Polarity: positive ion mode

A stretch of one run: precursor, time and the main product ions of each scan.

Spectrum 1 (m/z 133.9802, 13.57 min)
mz = [133.979,132.067,121.088,120.082,116.932,106.964,104.946,97.963]
RelativeIntensity = [6,26,100,71,23,30,24,32]

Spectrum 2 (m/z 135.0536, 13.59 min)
mz = [126.837,124.974,124.017,121.088,120.095,120.080,119.081,118.844,116.935,115.968,109.867,108.086,106.966,106.065,97.958,88.974,88.955,86.956]
RelativeIntensity = [16,59,22,100,17,16,18,15,31,33,17,20,29,29,20,9,49,22]

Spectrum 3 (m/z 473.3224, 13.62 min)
mz = [473.326,447.825,439.867,428.991,428.340,410.900,379.889,373.862,370.890,367.864,359.246,357.378,353.326,346.810,341.865,323.227,317.286,314.884,313.210,265.210,200.067,149.007]
RelativeIntensity = [100,25,23,26,25,20,27,20,24,22,20,23,21,22,24,20,19,20,25,25,33,21]

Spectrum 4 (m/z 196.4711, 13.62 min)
mz = [186.940,180.939,174.976,173.996,171.966,170.966,162.957,157.962,156.965,153.952,144.932,142.928,140.959,138.064,135.055,134.944,126.940,122.037,118.922,117.072,113.943,106.968]
RelativeIntensity = [23,25,80,21,21,23,22,21,100,25,23,21,23,21,21,23,24,21,21,21,27,27]

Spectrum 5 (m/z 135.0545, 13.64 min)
mz = [125.048,123.953,122.094,121.090,120.945,120.086,119.055,116.931,110.979,106.964,106.064,97.961]
RelativeIntensity = [16,20,15,100,25,37,24,36,24,4,16,25]

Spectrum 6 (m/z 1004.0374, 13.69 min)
mz = [984.951,954.430,951.193,947.195,946.638,946.007,945.132,945.017,943.999,943.090,926.654,905.590,887.576,884.578,867.144,860.056,854.351,833.475,823.656,816.435,807.651,797.176]
RelativeIntensity = [8,9,5,9,4,10,13,22,100,11,26,21,15,18,15,21,15,16,26,14,25,18]

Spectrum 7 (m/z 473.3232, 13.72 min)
mz = [473.327,424.309,421.346,410.336,390.855,386.849,380.828,378.827,366.799,363.810,357.430,354.884,352.885,342.885,341.810,336.891,299.375,282.144,260.920,217.074,210.039,200.064]
RelativeIntensity = [100,27,18,22,21,24,20,19,20,22,20,22,23,21,18,20,18,21,22,20,20,44]

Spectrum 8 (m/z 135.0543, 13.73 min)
mz = [133.089,132.081,124.974,121.090,120.948,120.081,116.933,110.973,108.084,106.069,97.957,91.051]
RelativeIntensity = [46,53,69,100,45,69,42,47,28,48,54,39]

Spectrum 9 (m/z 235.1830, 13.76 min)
mz = [230.928,217.864,207.027,204.911,200.951,195.918,193.940,193.907,192.952,191.943,189.953,187.907,186.928,185.937,183.921,182.911,178.921,168.929,160.956,147.908,140.918,132.901]
RelativeIntensity = [57,44,41,48,49,41,50,42,56,74,48,43,41,47,41,43,100,45,41,41,41,42]

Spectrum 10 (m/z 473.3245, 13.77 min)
mz = [473.326,450.862,413.272,406.832,406.322,404.827,402.864,400.869,399.873,366.834,357.878,353.880,348.862,344.837,339.228,336.865,336.360,320.838,316.847,289.208,281.146,200.062]
RelativeIntensity = [100,21,30,26,22,26,27,24,21,22,21,23,42,21,26,23,25,23,21,24,21,55]

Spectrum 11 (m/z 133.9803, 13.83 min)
mz = [133.982,128.962,124.974,121.089,120.088,116.930,110.973,106.966,104.944,99.949,88.950,84.936]
RelativeIntensity = [31,28,32,44,35,37,22,100,6,23,26,3]

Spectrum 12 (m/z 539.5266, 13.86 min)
mz = [531.529,518.998,509.015,508.021,507.506,501.076,499.491,499.194,498.980,498.500,482.824,464.855,458.799,451.522,451.497,446.012,445.791,442.487,439.821,433.264,424.475,357.709]
RelativeIntensity = [24,25,26,24,85,22,23,24,26,100,26,30,23,25,35,24,25,46,23,25,51,24]
